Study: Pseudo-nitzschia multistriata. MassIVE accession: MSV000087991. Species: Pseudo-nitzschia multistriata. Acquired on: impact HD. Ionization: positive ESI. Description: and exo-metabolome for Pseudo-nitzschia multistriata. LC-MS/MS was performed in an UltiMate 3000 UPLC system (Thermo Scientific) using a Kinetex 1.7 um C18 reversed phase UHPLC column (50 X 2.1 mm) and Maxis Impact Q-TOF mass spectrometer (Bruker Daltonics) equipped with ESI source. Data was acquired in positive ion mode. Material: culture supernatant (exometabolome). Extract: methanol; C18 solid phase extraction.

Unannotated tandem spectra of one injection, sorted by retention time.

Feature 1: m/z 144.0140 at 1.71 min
peak_mz      Rel. Int.
-------------------------
70.9476      2
80.0041      2
84.9667      1
97.9648      2
98.9837      2
111.9822     34
112.9901     100
113.9947     9
114.9884     5
126.0006     22
127.0039     1
127.9970     2
144.0141     21

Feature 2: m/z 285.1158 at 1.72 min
peak_mz      Rel. Int.
-------------------------
68.9846      31
83.0046      23
84.9837      35
86.0156      26
89.0171      14
91.0107      23
93.0274      58
102.0497     15
105.0043     21
105.0288     14
111.0044     26
119.0111     100
121.0279     81
123.0387     20
123.0795     21
124.0465     17
129.0179     29
168.1076     39

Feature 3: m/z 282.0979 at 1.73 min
peak_mz      Rel. Int.
-------------------------
84.9829      10
93.0263      13
110.0317     48
119.0119     21
121.0277     17
122.0333     11
123.0413     100
124.0492     57
129.0181     10
137.0469     20
139.0675     7
144.0158     13
145.0672     9
147.0589     9
180.0802     7
204.0862     11
221.1168     17
253.0898     18

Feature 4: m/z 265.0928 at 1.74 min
peak_mz      Rel. Int.
-------------------------
80.9987      5
82.0069      6
93.0260      4
98.9351      3
122.0341     29
123.0414     100
124.0457     6
133.0382     3
133.0653     3
137.0502     5
161.0634     3
174.0736     6
187.0859     3
191.1014     6
203.1096     3
220.0647     7
237.0953     6
265.0917     17

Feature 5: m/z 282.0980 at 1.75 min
peak_mz      Rel. Int.
-------------------------
83.0067      5
84.9835      9
93.0264      5
110.0319     41
111.0071     6
119.0134     9
121.0265     17
122.0331     11
123.0417     100
124.0496     61
137.0483     6
144.0135     11
147.0598     5
163.0792     7
204.0857     6
221.1148     18
253.0913     32
280.1703     6

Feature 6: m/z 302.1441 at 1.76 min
peak_mz      Rel. Int.
-------------------------
79.0078      11
84.0353      8
91.0098      17
93.0283      9
102.0497     35
107.0452     7
109.0238     11
110.0297     7
119.0107     100
120.0153     15
121.0287     14
123.0422     21
123.0795     17
124.0490     5
128.0698     9
129.0194     12
147.0306     6
170.0879     5

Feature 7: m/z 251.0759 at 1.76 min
peak_mz      Rel. Int.
-------------------------
91.0089      4
93.0283      5
109.0233     5
123.0419     7
147.0208     6
149.0656     6
165.0212     8
179.0231     48
183.0303     13
190.9688     4
192.0322     22
203.0270     5
210.0455     100
211.0473     20
219.0387     4
220.0539     78
221.0583     7
251.0762     53

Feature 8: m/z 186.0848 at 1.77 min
peak_mz      Rel. Int.
-------------------------
79.0101      3
81.0239      4
82.0202      23
83.0036      9
86.0140      3
93.0262      3
100.0360     7
101.9071     3
107.0460     11
120.9698     3
126.0020     4
126.0550     3
138.0560     5
138.9839     6
167.0432     6
168.0725     3
181.0000     4
186.0848     100

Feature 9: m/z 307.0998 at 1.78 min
peak_mz      Rel. Int.
-------------------------
105.0297     4
109.0654     3
125.0224     4
128.0337     9
138.0282     4
157.0711     3
158.0490     23
159.0853     4
167.0770     3
186.0880     4
196.0701     4
209.0692     4
218.1008     4
231.0829     4
245.0673     3
305.0910     4
305.1401     100
307.1002     17

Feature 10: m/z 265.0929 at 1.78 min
peak_mz      Rel. Int.
-------------------------
95.0432      3
116.0154     5
122.0343     19
123.0413     100
124.0448     5
138.0648     4
145.0450     3
146.9393     3
159.0848     3
163.0691     3
164.0749     4
174.0730     7
186.0746     3
188.0890     3
191.1020     3
220.0651     14
247.0872     3
265.0919     15

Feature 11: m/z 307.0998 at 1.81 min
peak_mz      Rel. Int.
-------------------------
100.0333     4
123.0430     11
126.9485     4
128.0324     7
135.0459     5
135.0797     4
142.0300     5
149.0243     5
158.0493     19
159.9422     4
163.0584     4
173.9568     4
181.9700     5
190.9352     4
202.0958     4
258.1455     5
305.1413     100
307.0985     25

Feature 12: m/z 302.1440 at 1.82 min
peak_mz      Rel. Int.
-------------------------
79.0100      10
82.0181      7
91.0107      18
95.0064      8
102.0499     21
107.0461     14
110.0300     8
111.0047     14
114.9992     8
119.0114     100
121.0278     15
123.0406     13
123.0811     20
124.0471     7
124.0744     10
129.0166     11
143.0495     7
168.1083     8
